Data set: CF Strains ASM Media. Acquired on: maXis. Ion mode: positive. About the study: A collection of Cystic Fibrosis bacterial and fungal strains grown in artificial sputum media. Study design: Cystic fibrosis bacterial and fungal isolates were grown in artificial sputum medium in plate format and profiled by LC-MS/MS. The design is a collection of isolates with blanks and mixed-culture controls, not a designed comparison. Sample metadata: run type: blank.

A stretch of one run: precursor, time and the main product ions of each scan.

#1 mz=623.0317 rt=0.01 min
623.034;999
558.019;363
541.006;109
540.008;812
477.991;465
475.994;120
457.985;99
455.988;248
415.973;98
413.977;170
411.986;89
393.974;261
373.965;140
269.941;128

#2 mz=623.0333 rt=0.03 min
623.031;970
559.026;141
558.017;389
540.998;126
540.006;999
477.988;518
475.997;171
455.990;176
415.974;139
413.976;167
393.969;228
331.953;104
289.947;117
248.923;109

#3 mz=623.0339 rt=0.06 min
623.033;475
558.021;188
540.007;999
478.989;98
477.988;143
475.996;89
455.991;145
415.974;175
413.974;108
393.971;217
351.962;97
331.955;84
290.928;94
269.938;96

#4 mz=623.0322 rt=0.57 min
623.030;830
558.018;178
541.010;104
540.008;999
477.991;637
475.992;124
457.986;110
415.973;130
413.974;208
393.971;283
310.996;112
291.936;100
289.945;103
191.960;96

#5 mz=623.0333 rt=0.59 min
623.036;781
558.020;159
541.006;144
540.007;999
477.993;266
455.988;441
415.975;121
413.978;145
395.964;142
393.969;185
373.961;168
331.960;162
329.964;130
248.984;123

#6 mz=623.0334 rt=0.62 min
623.034;999
558.019;243
541.011;142
540.064;242
540.005;876
478.992;125
477.990;576
475.994;178
455.991;320
415.979;182
413.982;293
393.968;303
331.956;253
248.986;131

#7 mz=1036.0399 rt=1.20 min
945.979;150
944.096;112
943.990;999
943.779;108
905.872;121
892.513;97
873.905;123
791.658;145
779.656;103
414.276;101
413.265;128
412.829;95
264.987;101
115.038;262

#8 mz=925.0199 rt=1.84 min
923.010;368
922.155;48
922.010;999
921.794;53
885.401;33
790.983;31
749.645;39
583.973;33
575.539;41
163.024;31

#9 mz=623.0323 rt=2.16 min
623.037;999
558.018;313
541.014;137
540.007;578
477.990;266
475.997;370
455.984;211
415.978;133
413.976;314
395.954;101
393.970;142
269.939;131
248.986;100
247.932;107

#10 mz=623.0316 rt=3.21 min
623.035;638
558.020;303
541.008;124
540.006;999
477.990;321
475.995;271
455.994;167
415.972;148
414.963;117
413.977;186
394.976;111
393.972;192
351.965;121
331.958;130

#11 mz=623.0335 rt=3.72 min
623.031;999
558.019;419
540.076;126
540.008;910
477.996;422
476.002;114
456.002;198
415.975;105
414.069;118
413.980;172
393.977;275
349.961;163
331.951;111
289.946;141

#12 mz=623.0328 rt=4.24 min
623.032;999
558.015;196
541.005;168
540.009;741
477.990;392
475.996;266
457.983;112
455.987;170
415.973;174
413.977;196
393.974;147
310.017;95
309.952;150
287.953;111

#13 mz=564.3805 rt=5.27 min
564.383;999
454.366;289
428.792;361
389.264;289
382.835;329
380.133;302
340.814;276
322.862;296
315.977;322
276.886;348
260.136;316
242.944;322
199.187;283
188.964;316

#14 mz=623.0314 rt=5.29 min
623.033;727
560.022;154
558.015;644
540.008;999
477.988;416
475.996;380
457.976;160
455.989;353
413.981;316
393.970;216
331.954;189
247.933;138
127.988;113
85.043;112

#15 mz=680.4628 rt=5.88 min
680.463;999
528.025;141
483.803;154
447.011;120
445.025;113
435.968;143
405.783;115
384.226;120
352.935;156
307.090;149
283.107;120
221.130;166
194.885;151
161.028;143

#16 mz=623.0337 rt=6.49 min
623.032;751
621.421;191
558.018;421
540.009;999
478.998;163
477.993;755
475.994;273
415.977;343
393.971;374
391.978;247
352.941;343
331.961;190
329.961;179
287.951;179

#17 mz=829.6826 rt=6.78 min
690.653;128
534.834;159
434.015;133
353.308;128
341.835;128
283.020;157
185.093;148
185.071;245
184.074;999
175.135;192
173.112;153
153.163;141
117.096;130
98.985;135

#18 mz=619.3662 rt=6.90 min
619.372;158
558.024;304
541.015;282
540.007;999
522.412;142
477.989;386
475.988;284
415.982;142
393.979;254
371.967;144
311.950;169
309.957;183
268.894;129
101.055;129

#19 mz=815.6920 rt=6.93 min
800.642;96
796.670;90
758.969;88
729.985;100
691.080;106
677.623;135
634.585;86
633.562;78
551.498;118
551.157;121
493.805;143
185.081;229
184.076;999
156.952;133

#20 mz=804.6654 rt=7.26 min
713.054;122
659.605;132
493.231;113
370.747;132
265.259;172
256.965;225
217.084;113
201.167;168
186.087;137
185.076;225
184.075;999
175.024;115
160.990;115
95.085;160

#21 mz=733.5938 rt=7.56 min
657.068;110
617.450;110
592.570;190
592.283;108
591.549;131
491.758;147
462.453;124
455.706;117
385.196;145
292.886;108
185.077;157
184.074;999
129.104;129
113.130;145

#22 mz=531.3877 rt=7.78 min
531.388;999
529.575;88
481.331;131
379.874;116
371.165;116
356.315;102
328.862;94
277.217;86
266.043;88
246.917;102
202.119;94
135.971;110
131.031;92
123.087;118

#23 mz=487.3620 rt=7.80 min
487.361;999
445.277;58
434.330;104
361.867;60
358.036;89
341.159;62
337.202;62
316.193;68
314.915;63
311.257;55
298.749;78
215.173;65
151.035;58
118.088;100

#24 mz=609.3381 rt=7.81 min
609.343;999
576.503;70
569.000;69
568.005;84
551.321;69
532.368;67
506.998;90
426.396;92
364.261;76
325.238;72
265.180;83
197.097;87
145.104;72
109.098;89

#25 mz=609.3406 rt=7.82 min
609.342;999
573.290;84
507.898;82
434.748;78
357.904;105
339.219;76
311.253;84
271.164;112
263.129;82
232.984;78
208.108;94
193.104;117
187.094;78
130.161;82

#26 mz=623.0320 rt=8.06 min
623.034;999
558.018;441
540.999;352
540.009;840
478.994;187
477.992;529
475.993;316
455.986;221
416.976;153
415.974;282
393.971;171
373.972;159
352.935;205
331.950;173

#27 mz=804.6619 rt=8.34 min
668.583;57
661.609;93
621.601;60
542.488;68
380.358;57
322.330;70
195.140;63
185.074;107
184.075;999
176.110;59
169.075;57
166.064;72
135.115;64
125.002;97

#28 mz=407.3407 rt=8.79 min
272.990;102
265.149;141
264.311;100
264.273;324
250.248;104
236.988;102
206.000;125
204.943;141
185.074;121
184.076;999
182.189;137
180.038;125
174.893;155
163.151;125

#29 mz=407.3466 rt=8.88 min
405.250;91
380.304;94
368.393;87
335.135;109
329.186;84
265.051;89
264.271;560
258.008;77
213.122;86
195.015;91
184.074;999
166.061;158
143.095;109
86.091;116

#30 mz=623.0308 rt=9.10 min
623.035;833
621.417;247
558.014;556
540.011;999
477.985;491
476.000;244
455.983;225
413.976;241
395.012;225
331.954;286
292.927;238
273.204;221
120.005;234
99.999;247

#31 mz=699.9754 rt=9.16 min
698.454;99
605.545;60
604.534;61
429.284;52
331.730;51
244.175;61
215.158;53
186.127;52
185.075;88
184.075;999
157.107;61
141.166;56
96.088;58
81.074;51

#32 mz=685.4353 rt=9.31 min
685.436;999
682.595;123
424.960;121
317.190;127
292.216;130
256.141;152
242.275;123
206.157;132
206.106;130
184.075;121
175.131;150
131.038;127
115.070;148
87.042;134

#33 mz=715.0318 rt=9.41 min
711.045;45
578.526;241
577.522;999
576.509;220
575.507;405
339.285;53
308.292;63
293.172;48
233.180;42
186.128;63
185.081;62
184.076;795
175.135;118
117.092;55

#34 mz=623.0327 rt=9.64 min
623.034;850
620.368;187
558.018;387
540.006;999
477.990;406
475.994;260
456.000;312
414.967;175
393.976;420
353.961;229
274.958;203
212.911;361
168.001;168
117.094;196

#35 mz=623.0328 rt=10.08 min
623.031;963
558.020;483
541.011;240
540.009;999
477.993;212
475.998;421
455.991;282
415.975;357
395.967;167
351.968;212
331.959;216
245.940;263
125.996;263
123.999;184

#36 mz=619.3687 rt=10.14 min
619.365;911
616.201;297
558.019;284
540.007;999
477.995;974
475.998;422
455.984;339
426.412;272
415.964;506
413.986;305
393.974;414
327.958;259
264.263;259
95.085;263

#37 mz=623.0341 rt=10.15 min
623.029;978
621.361;178
620.496;182
620.382;184
558.023;220
541.014;174
540.010;999
477.988;489
475.990;190
455.991;283
413.977;263
393.974;218
340.363;184
329.970;198

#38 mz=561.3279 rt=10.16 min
561.323;454
559.514;300
559.383;999
516.315;180
473.279;189
399.187;189
370.353;180
364.197;205
299.308;492
291.941;208
282.278;302
191.159;227
177.092;202
86.099;227

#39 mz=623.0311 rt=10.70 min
623.028;897
620.370;438
619.594;213
573.366;292
558.013;260
541.005;225
540.007;999
477.982;494
476.003;391
455.975;330
413.974;207
363.306;202
353.957;275
352.947;295

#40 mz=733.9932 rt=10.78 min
733.995;154
731.598;278
620.515;163
619.521;314
616.506;214
615.493;156
589.518;148
527.381;150
411.271;220
206.169;145
184.075;999
165.852;152
157.125;447
99.080;148

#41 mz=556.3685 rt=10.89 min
554.574;409
553.563;427
537.550;999
529.451;490
517.544;463
511.992;418
327.202;400
298.983;463
283.103;563
260.133;545
239.200;527
157.122;400
133.082;509
98.099;445

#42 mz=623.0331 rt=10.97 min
623.029;999
621.411;272
620.368;508
619.367;212
558.025;309
540.008;461
477.987;236
373.970;292
311.977;209
288.933;269
282.274;348
269.937;226
204.969;212
102.059;226

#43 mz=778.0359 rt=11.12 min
775.603;366
775.518;453
722.473;349
721.487;999
522.975;401
444.999;343
307.916;360
305.219;465
293.209;360
236.163;395
215.161;337
184.073;366
177.126;459
86.091;354

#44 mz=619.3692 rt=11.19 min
619.362;999
617.461;533
558.014;421
540.002;393
539.340;365
479.444;421
479.019;410
477.988;735
363.317;410
351.969;354
308.276;387
282.277;354
166.918;354
121.077;500

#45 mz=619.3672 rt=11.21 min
619.368;999
617.591;188
559.517;226
558.020;226
540.061;172
540.009;408
477.999;231
475.998;185
331.950;241
329.956;172
264.266;226
252.284;157
247.198;195
177.132;183

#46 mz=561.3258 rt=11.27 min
561.323;693
559.514;999
559.381;595
558.455;120
558.260;135
552.489;153
515.323;118
458.282;129
412.861;118
360.300;113
325.135;135
310.320;164
242.281;133
179.109;144

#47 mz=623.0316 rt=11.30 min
623.031;999
620.373;276
619.371;326
540.008;748
478.991;401
475.996;405
416.954;313
415.966;276
265.275;276
263.259;259
247.939;276
246.944;272
146.001;259
133.082;305

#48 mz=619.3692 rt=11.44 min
619.370;999
573.361;359
558.024;318
540.003;535
533.444;228
413.986;206
393.971;310
370.959;284
263.272;277
262.257;340
196.972;213
166.088;213
120.964;284
81.071;221

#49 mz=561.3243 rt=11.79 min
561.323;999
559.516;441
559.381;637
558.582;153
515.319;242
512.474;150
452.986;126
434.289;133
433.043;153
382.292;133
349.166;129
255.232;155
157.082;133
151.150;124

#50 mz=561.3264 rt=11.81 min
561.325;622
559.516;652
559.382;999
559.222;121
516.322;161
515.321;144
321.282;124
299.302;129
283.146;126
220.188;164
184.889;164
172.036;136
125.026;126
101.069;149

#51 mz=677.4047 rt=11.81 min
677.405;999
675.468;137
658.342;118
633.412;120
632.427;164
549.282;118
312.953;115
293.873;142
242.287;200
189.114;161
173.157;140
140.901;170
115.075;126
87.047;230

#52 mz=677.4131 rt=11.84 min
677.410;999
675.704;262
646.506;164
587.469;152
528.988;152
469.141;178
458.324;170
328.116;164
237.236;158
234.233;164
215.129;274
172.963;164
140.965;155
113.070;187

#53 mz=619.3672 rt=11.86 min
619.370;999
617.397;283
568.019;261
540.002;407
504.378;296
477.989;270
456.011;305
413.980;252
411.980;234
363.313;274
274.968;256
264.272;274
184.072;274
175.137;265

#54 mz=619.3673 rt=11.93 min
619.370;999
617.387;344
616.575;286
590.359;265
573.360;361
563.031;232
562.334;319
540.004;402
477.984;498
476.007;253
263.258;228
246.049;228
243.287;228
190.017;270

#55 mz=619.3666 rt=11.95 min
619.371;999
617.393;250
602.017;295
540.003;598
413.965;254
360.322;242
357.205;258
337.227;246
256.140;225
249.054;242
235.979;270
213.043;225
138.907;237
90.986;246

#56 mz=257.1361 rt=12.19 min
202.097;150
199.064;141
188.072;216
187.059;90
186.055;254
176.086;106
176.067;141
175.065;999
174.053;107
171.104;117
147.071;346
146.058;237
132.071;109
116.053;99

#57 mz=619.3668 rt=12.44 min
619.367;999
617.485;200
616.576;249
575.387;204
562.438;212
540.008;416
341.299;241
331.950;219
321.200;256
290.930;212
217.114;234
152.119;238
147.958;256
122.109;227

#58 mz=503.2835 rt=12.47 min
503.287;999
501.481;125
501.356;264
501.223;115
455.197;95
378.983;115
344.162;95
306.202;97
252.880;85
233.075;85
214.072;93
171.060;99
119.079;119
107.967;153

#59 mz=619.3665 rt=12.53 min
619.366;999
617.585;287
617.434;322
573.367;264
558.014;331
477.981;358
455.980;314
451.189;296
438.948;278
332.991;287
252.059;314
216.926;269
158.963;255
125.997;264

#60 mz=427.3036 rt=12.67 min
427.303;999
425.411;83
425.287;93
425.235;95
396.859;70
385.259;91
358.943;81
336.064;105
311.295;95
242.216;107
233.911;99
221.192;89
184.914;77
109.102;89

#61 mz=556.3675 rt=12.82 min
554.573;708
553.843;763
553.354;805
423.318;694
419.165;805
418.994;652
412.957;916
381.184;680
361.145;777
273.253;999
265.200;874
232.911;763
87.044;958
85.914;874

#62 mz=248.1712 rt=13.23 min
234.112;103
205.151;130
191.100;121
149.094;101
148.087;217
147.055;112
125.090;336
124.089;999
123.091;132
120.079;167
108.063;143
107.064;149
83.062;105
53.038;134

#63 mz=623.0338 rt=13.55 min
623.035;775
558.017;240
541.016;184
540.006;999
477.994;310
475.993;247
455.987;211
413.972;155
393.972;194
354.954;113
351.959;115
331.955;245
248.984;115
125.995;114
